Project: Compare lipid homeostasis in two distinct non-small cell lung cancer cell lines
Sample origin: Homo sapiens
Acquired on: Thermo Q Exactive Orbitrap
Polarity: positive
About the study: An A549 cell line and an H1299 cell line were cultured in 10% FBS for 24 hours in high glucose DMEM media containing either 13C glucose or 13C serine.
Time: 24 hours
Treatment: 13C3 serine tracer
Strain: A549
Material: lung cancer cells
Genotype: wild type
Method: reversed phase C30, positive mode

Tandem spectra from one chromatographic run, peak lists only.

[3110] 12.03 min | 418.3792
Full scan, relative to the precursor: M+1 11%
strong (>30%): 275.1200 103.1507 64.1569 60.5170 50.2449

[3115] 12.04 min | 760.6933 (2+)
strong (>30%): 401.3520 384.3254
medium (5-30%): 605.8306 580.2263 533.5438 355.2981 322.4570 131.0856 105.0698 59.0605

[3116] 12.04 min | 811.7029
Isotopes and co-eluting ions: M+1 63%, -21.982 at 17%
strong (>30%): 111.0915
medium (5-30%): 483.1996
weak (<5%): 609.2366 282.7539 197.2342 185.8766 163.0225 160.8581 120.8654 89.9520

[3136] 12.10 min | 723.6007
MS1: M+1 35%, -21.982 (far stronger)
strong (>30%): 723.5994
medium (5-30%): 432.3681 246.2192 196.7972 87.9449 54.9306

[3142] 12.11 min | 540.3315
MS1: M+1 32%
strong (>30%): 460.1023 271.8737 248.0500 239.0661 214.7551 190.8204 56.9531

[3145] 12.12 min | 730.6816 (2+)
strong (>30%): 386.3410 384.3257 105.0697
medium (5-30%): 667.6088 403.3669 401.3520 355.2963 131.0849 117.0696 59.0492

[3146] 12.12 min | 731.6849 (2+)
strong (>30%): 402.3526 387.3430 386.3395 385.3285 384.3237 105.0700
medium (5-30%): 586.7509 404.3683 214.6629 126.3225

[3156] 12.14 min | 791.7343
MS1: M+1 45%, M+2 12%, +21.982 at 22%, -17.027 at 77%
strong (>30%): 111.0915
medium (5-30%): 588.4395
weak (<5%): 89.1212 89.1158 88.9897

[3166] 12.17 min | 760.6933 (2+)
strong (>30%): 401.3527 384.3250
medium (5-30%): 772.5076 696.6467 665.6008 448.0929 201.6528 117.0702 105.0696 59.0604

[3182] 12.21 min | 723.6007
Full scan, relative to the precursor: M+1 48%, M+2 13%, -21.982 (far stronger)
strong (>30%): 723.5964
medium (5-30%): 699.7551 91.9913 90.8618

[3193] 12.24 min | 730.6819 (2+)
strong (>30%): 386.3411 384.3257 105.0697
medium (5-30%): 667.6118 403.3691 401.3490 355.2956 131.0856 117.0692 59.0493

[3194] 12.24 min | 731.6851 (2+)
strong (>30%): 404.3737 403.3661 387.3438 386.3410 385.3285 384.3266 106.0737 105.0697
medium (5-30%): 593.0418 362.3743

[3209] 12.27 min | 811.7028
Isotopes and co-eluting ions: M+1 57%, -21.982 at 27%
strong (>30%): 111.0915
weak (<5%): 187.8199 181.0733 150.9004 144.0569 103.1172 89.1227 57.0552

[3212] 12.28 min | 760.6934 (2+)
strong (>30%): 401.3525 384.3248
medium (5-30%): 740.2156 697.2271 665.5906 355.2990 131.0853 117.0700 105.0697 59.0605

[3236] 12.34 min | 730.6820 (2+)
strong (>30%): 401.3520 386.3411 384.3261 105.0697
medium (5-30%): 667.6135 403.3679 355.2956 131.0854 117.0699 59.0494

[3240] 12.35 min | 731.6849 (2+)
strong (>30%): 387.3459 386.3412 385.3268 384.3235 105.0697
medium (5-30%): 545.9468 402.3528 385.2851 131.0855 87.4980

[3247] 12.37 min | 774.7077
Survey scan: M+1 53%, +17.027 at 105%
strong (>30%): 74.0964
medium (5-30%): 655.5594 577.5153 550.3002 526.2294 448.0610 401.3519 384.3270 99.9356

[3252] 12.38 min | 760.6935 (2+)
strong (>30%): 401.3513 384.3254
medium (5-30%): 665.5929 355.2956 337.2886 282.5783 131.0856 105.0697 60.0809 59.0605

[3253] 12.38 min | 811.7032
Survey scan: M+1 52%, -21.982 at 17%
strong (>30%): 111.0916
weak (<5%): 91.9909

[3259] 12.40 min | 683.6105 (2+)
strong (>30%): 647.6365 384.3249 383.3892 382.3865 381.3836 100.1118
medium (5-30%): 401.3509 366.3634 365.3604 101.1155

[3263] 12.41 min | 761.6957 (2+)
strong (>30%): 402.3552 401.3513 385.3290 384.3263 105.0696
medium (5-30%): 666.6006 367.3007 153.9403 131.0854 60.0808

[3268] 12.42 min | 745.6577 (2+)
strong (>30%): 401.3508 384.3253 105.0699
medium (5-30%): 466.3980 393.9401 385.3300 355.2975 215.2784 168.0695 154.5428

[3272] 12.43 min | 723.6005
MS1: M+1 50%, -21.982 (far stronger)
strong (>30%): 723.6003
weak (<5%): 468.1941 209.1449 202.1727 135.9585 55.9876

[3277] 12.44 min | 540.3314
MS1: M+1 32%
strong (>30%): 529.2422 513.5203 409.9992 151.0750 89.0071 85.0164 59.0664 54.9365

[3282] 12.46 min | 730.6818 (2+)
strong (>30%): 401.3528 386.3408 384.3255 105.0697
medium (5-30%): 403.3674 355.3006 131.0855 122.0961 117.0699 91.9920

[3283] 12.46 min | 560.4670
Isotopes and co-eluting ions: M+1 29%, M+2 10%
strong (>30%): 377.2856 267.1747
medium (5-30%): 355.3239 271.8279 247.1465 209.1320

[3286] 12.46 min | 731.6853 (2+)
strong (>30%): 387.3431 386.3426 385.3282 105.0699
medium (5-30%): 668.6132 410.1289 404.3685 402.3528 384.3234 118.7675

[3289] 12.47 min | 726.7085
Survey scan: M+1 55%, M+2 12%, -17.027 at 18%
strong (>30%): 645.6277 381.3817
medium (5-30%): 364.3570 356.6983 197.9407 186.2229 121.0626 100.1120

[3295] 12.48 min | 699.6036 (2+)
strong (>30%): 695.9974 401.3540 384.3246 355.8271 122.0963 105.0699
medium (5-30%): 207.0775 146.4451 89.0515 83.0482

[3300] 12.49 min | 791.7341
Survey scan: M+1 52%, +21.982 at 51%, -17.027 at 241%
strong (>30%): 111.0915
medium (5-30%): 355.9336
weak (<5%): 626.4222 546.0082 520.1735 484.5514 387.0773 221.8556 112.1048 69.9286

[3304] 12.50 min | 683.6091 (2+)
strong (>30%): 647.6345 384.3248 383.3892 382.3863 381.3832 100.1119
medium (5-30%): 401.3527 365.3599 131.0853 105.0695

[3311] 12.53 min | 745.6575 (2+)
strong (>30%): 401.3534 384.3259
medium (5-30%): 512.1730 385.3297 375.1046 355.3000 150.6757 131.0849 117.0698 105.0698

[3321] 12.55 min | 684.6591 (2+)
strong (>30%): 648.6382 385.3283 384.3911 384.3260 383.3894 382.3847 381.3832 131.0860 105.0700 100.1119

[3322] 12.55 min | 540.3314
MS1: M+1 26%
strong (>30%): 410.7404 356.0861 249.5029 124.2604 87.7933 51.1404

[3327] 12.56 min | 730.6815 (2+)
strong (>30%): 386.3409 384.3261 105.0697
medium (5-30%): 667.6080 403.3667 401.3519 384.2818 355.2992 122.0961 59.0492

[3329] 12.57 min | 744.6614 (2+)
strong (>30%): 417.3478 384.3242 105.0700
medium (5-30%): 401.3531 386.3423 382.3092 355.3011 353.5305 131.0861 122.0963

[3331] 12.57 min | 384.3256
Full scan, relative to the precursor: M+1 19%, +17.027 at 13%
strong (>30%): 352.3944 304.7795 216.8374 103.0753 73.0281 63.9039 57.0699

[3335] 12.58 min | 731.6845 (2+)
strong (>30%): 402.3552 387.3432 386.3400 385.3272 384.3248 105.0698
medium (5-30%): 697.6420 404.3724 201.0161 131.0858

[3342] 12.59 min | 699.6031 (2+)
strong (>30%): 401.3519 399.3355 384.3250 131.0855 105.0699 91.9984
medium (5-30%): 484.6393 417.3465 382.3098 319.0166

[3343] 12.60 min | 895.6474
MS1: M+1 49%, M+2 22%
strong (>30%): 195.0357 116.9678
medium (5-30%): 735.2177 672.3113 466.1241 399.8704

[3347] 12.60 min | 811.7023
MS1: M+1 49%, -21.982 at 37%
strong (>30%): 111.0915

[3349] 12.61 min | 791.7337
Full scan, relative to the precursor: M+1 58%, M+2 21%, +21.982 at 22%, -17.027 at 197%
strong (>30%): 111.0915
weak (<5%): 765.2194 699.2676 641.1387 622.8336 506.3543 472.5281 391.6641 364.0887 198.9277

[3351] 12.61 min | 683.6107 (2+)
strong (>30%): 647.6346 384.3255 383.3896 382.3865 381.3832 100.1119
medium (5-30%): 366.3633 365.3608 117.1384 101.1151

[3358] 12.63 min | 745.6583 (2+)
strong (>30%): 401.3503 384.3250 105.0695
medium (5-30%): 665.5878 385.3287 383.3127 315.3361 242.9328 131.0856 117.0697

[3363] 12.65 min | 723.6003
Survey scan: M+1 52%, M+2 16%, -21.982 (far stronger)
strong (>30%): 723.5998
weak (<5%): 614.4225 534.8546 519.9686 485.5679 434.1492 355.9198 149.0941 109.0683 100.9830

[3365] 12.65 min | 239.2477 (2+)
strong (>30%): 239.2480
medium (5-30%): 157.1697 89.0594
weak (<5%): 197.0271 106.7565 105.2171 103.5605 88.7402 56.9883 51.0330

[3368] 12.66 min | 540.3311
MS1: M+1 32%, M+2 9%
strong (>30%): 516.0641 211.6699 124.8721 88.5558 87.7203 77.3701 74.6597 69.7696 66.4153 56.6292

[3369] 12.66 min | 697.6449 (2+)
strong (>30%): 661.6224 643.6088 397.3775 381.3825 379.3676 100.1121
medium (5-30%): 726.5838 364.3553 212.3446 135.5759

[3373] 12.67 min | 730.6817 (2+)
strong (>30%): 386.3412 384.3257 105.0698
medium (5-30%): 667.6114 403.3681 401.3519 355.2978 131.0857 122.0963 59.0492

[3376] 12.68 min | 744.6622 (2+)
strong (>30%): 663.5809 401.3509 399.3348 384.3272 382.3079 105.0698
medium (5-30%): 681.5842 570.1460 400.3188 143.8857

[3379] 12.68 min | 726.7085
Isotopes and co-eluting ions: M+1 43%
strong (>30%): 645.6284 381.3833 100.1119
medium (5-30%): 364.3560
weak (<5%): 708.1385 505.2342 484.6920 484.4228 276.7070 117.1383

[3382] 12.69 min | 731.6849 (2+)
strong (>30%): 387.3447 386.3404 385.3287 384.3257 105.0700
medium (5-30%): 647.9620 403.3642 402.3542 372.4482 117.0697

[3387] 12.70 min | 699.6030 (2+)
strong (>30%): 401.3521 399.3394 384.3233 382.3089 105.0697
medium (5-30%): 377.6571 227.8095 131.0854 99.3751 77.4711

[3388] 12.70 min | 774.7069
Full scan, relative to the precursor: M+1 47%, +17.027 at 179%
strong (>30%): 74.0964
medium (5-30%): 745.7079 433.8954 430.7574 412.3581 401.3532 384.3248 349.2455

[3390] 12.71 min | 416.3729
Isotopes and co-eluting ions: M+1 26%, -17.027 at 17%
strong (>30%): 144.3802 106.7075 103.0665 67.6964 60.8765 52.0242

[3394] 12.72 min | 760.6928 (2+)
strong (>30%): 401.3520 384.3256
medium (5-30%): 665.5916 367.2999 355.2963 251.9971 131.0853 105.0696 91.9986 59.0604

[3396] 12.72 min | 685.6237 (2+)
strong (>30%): 386.3413 384.3262 105.0700
medium (5-30%): 403.3645 401.3505 383.3875 380.6906 131.0856 117.0697 100.1123

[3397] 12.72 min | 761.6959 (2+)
strong (>30%): 666.5990 402.3547 401.3512 385.3286 384.3250 91.9909
medium (5-30%): 697.9486 272.4907 272.4502 105.0698

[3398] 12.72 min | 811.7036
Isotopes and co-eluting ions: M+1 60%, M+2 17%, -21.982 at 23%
strong (>30%): 111.0915
weak (<5%): 450.9549 272.4346 165.3694 95.5631 92.3240 82.5827 78.2745 66.7762 56.4917

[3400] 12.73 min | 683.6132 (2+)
strong (>30%): 647.6353 383.3896 382.3864 381.3834 100.1120
medium (5-30%): 384.3254 366.3635 365.3604 117.1385 101.1154

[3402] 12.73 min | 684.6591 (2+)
strong (>30%): 648.6399 384.3919 383.3893 382.3864 366.3638 100.1121
medium (5-30%): 495.7205 385.3269 381.3831 101.1153

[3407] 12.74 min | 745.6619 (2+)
strong (>30%): 401.3511 385.3280 384.3255 131.0849 105.0696
medium (5-30%): 641.4012 218.8978 109.5827 103.3347 59.6154

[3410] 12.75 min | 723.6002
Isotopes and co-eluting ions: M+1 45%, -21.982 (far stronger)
strong (>30%): 723.5994
medium (5-30%): 504.3867 86.0192 63.8923 56.9271

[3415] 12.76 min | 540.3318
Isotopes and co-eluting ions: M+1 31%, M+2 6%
strong (>30%): 260.0046 163.3625 139.5587 98.5581 89.1276 77.7533 65.8288 59.7502 53.8477

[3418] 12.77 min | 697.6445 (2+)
strong (>30%): 661.6215 397.3780 381.3820 379.3655 100.1119
medium (5-30%): 643.6052 484.3903 364.3562 298.5230 152.5443

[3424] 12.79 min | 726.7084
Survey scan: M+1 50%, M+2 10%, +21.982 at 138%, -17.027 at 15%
strong (>30%): 645.6303 381.3832 100.1119
medium (5-30%): 364.3565
weak (<5%): 310.9571 278.0051 167.7891 118.9098 117.1382 102.9889

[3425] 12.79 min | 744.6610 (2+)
strong (>30%): 401.3520 399.3357 384.3235 382.3091 105.0697
medium (5-30%): 406.0079 267.6662 241.8100 131.0853 88.9539

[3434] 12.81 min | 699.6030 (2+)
strong (>30%): 401.3514 399.3362 384.3250 382.3116 105.0697
medium (5-30%): 505.2565 361.3802 305.2148 145.1003 131.0855

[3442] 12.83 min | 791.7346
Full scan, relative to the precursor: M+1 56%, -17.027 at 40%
strong (>30%): 111.0915
weak (<5%): 710.5103 466.4494 270.0720 85.9732

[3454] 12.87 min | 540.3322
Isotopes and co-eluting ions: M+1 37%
strong (>30%): 458.0484 400.3718 174.4013 103.1320 88.7527 71.2248 55.6674

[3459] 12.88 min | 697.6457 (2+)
strong (>30%): 661.6229 643.6097 397.3770 381.3816 379.3677 364.3575 100.1120
medium (5-30%): 566.0556 144.1093 76.3507

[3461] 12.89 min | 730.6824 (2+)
strong (>30%): 386.3412 384.3260 105.0698
medium (5-30%): 667.6083 403.3664 401.3527 131.0855 122.0964 117.0697 59.0492

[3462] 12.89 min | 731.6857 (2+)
strong (>30%): 387.3455 386.3389 385.3291 384.3244 105.0699
medium (5-30%): 563.5917 404.3734 403.3678 402.3564 131.0848

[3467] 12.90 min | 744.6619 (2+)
strong (>30%): 401.3515 399.3369 384.3242 382.3090 105.0698
medium (5-30%): 663.5815 355.2979 131.0850 117.0700 68.3541

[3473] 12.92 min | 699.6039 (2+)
strong (>30%): 401.3523 399.3362 384.3257 382.3097 105.0698
medium (5-30%): 357.2885 355.2991 271.9645 131.0853 117.0700

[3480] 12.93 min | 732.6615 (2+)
strong (>30%): 401.3520 384.3250
medium (5-30%): 665.5923 387.3436 386.3364 370.3100 355.2987 131.0855 117.0695 105.0699

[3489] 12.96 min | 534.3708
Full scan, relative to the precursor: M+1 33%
strong (>30%): 433.2524 377.1878
medium (5-30%): 489.3110 446.4142 321.1248 205.1555 85.9315 76.9761

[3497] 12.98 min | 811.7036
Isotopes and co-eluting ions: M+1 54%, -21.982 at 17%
strong (>30%): 111.0915
weak (<5%): 229.0246 207.3621 166.2620 85.3508 57.0213

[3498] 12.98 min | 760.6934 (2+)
strong (>30%): 401.3528 384.3250
medium (5-30%): 665.5926 573.9409 385.4401 241.3696 214.7591 131.0859 117.0700 59.0606

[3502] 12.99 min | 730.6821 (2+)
strong (>30%): 386.3413 384.3255 105.0698
medium (5-30%): 403.3674 401.3521 355.3000 131.0856 122.0962 117.0698 59.0492

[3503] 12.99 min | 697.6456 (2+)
strong (>30%): 661.6212 643.6107 397.3772 381.3817 379.3666 100.1119
medium (5-30%): 695.5997 392.6271 100.1623 91.9987

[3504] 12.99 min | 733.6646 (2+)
strong (>30%): 402.3552 401.3535 385.3285 384.3243 131.0856
medium (5-30%): 666.5946 654.3317 259.6676 105.0696 103.1673

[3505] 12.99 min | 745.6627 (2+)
strong (>30%): 402.3557 401.3529 385.3293 384.3246 105.0699
medium (5-30%): 696.0764 665.5904 664.5912 505.2981 400.3359

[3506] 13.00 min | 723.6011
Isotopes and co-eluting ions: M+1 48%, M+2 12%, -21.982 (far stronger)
strong (>30%): 723.6007
medium (5-30%): 521.1382 323.2059 312.0347

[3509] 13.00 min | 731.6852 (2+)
strong (>30%): 387.3452 386.3421 385.3288 384.3247 105.0696
medium (5-30%): 404.3704 403.3655 402.3541 131.0860 91.9978

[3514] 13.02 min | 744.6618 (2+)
strong (>30%): 401.3526 399.3357 384.3249 382.3113 105.0698
medium (5-30%): 663.5771 386.3389 355.2984 131.0857 59.0491

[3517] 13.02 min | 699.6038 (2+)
strong (>30%): 399.3353 384.3251 382.3096 105.0698
medium (5-30%): 401.3498 355.3018 280.0322 131.0855 117.0698 100.1118

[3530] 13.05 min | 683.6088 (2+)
strong (>30%): 647.6375 401.3511 384.3240 383.3897 382.3870 100.1121
medium (5-30%): 381.3825 355.2988 131.0856 105.0698

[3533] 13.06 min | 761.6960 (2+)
strong (>30%): 402.3540 401.3503 385.3275 384.3252
medium (5-30%): 666.6010 500.8255 460.3514 127.6466 105.0693 60.0809

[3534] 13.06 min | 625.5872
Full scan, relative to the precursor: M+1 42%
strong (>30%): 325.3227 308.2942 307.3093
medium (5-30%): 615.7614 589.5673 428.1814 343.9300 308.2617 87.0013

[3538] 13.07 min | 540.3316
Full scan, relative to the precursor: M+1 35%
strong (>30%): 415.1116 397.9750 295.1292 244.2822 173.9524 138.0551 129.8605 52.9782

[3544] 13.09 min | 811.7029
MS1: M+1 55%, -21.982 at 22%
strong (>30%): 111.0915
weak (<5%): 533.2817 483.3268 347.2133 121.0956

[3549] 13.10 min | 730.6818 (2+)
strong (>30%): 386.3412 384.3258 105.0699
medium (5-30%): 667.6065 403.3661 401.3533 355.3001 131.0857 117.0696
weak (<5%): 59.0493

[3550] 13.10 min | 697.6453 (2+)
strong (>30%): 661.6251 643.6082 397.3790 381.3845 100.1120
medium (5-30%): 600.8522 578.5756 433.8491 379.3670 77.5058

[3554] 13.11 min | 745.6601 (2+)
strong (>30%): 401.3525 385.3284 384.3243 105.0698
medium (5-30%): 665.5914 418.3542 400.3411 355.3006 279.4631 59.0494

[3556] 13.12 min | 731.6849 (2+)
strong (>30%): 401.3519 387.3436 386.3400 385.3285 384.3232 105.0698
medium (5-30%): 404.3710 403.3657 402.3562 220.4947

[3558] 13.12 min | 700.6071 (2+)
strong (>30%): 647.9493 501.8712 402.3580 401.3566 385.3271 384.3238 282.6823 210.2000 131.0861 105.0697

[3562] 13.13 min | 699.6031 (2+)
strong (>30%): 399.3350 384.3252 382.3097 105.0696
medium (5-30%): 663.5739 401.3517 265.3606 228.2067 131.0855 117.0693

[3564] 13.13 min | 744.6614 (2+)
strong (>30%): 401.3533 399.3342 384.3239 382.3089 105.0697
medium (5-30%): 663.5770 271.0241 131.0855 117.0698 59.0493

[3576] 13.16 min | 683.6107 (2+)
strong (>30%): 647.6348 384.3255 383.3900 382.3866 381.3831 100.1119
medium (5-30%): 401.3521 365.3598 105.0697 101.1151
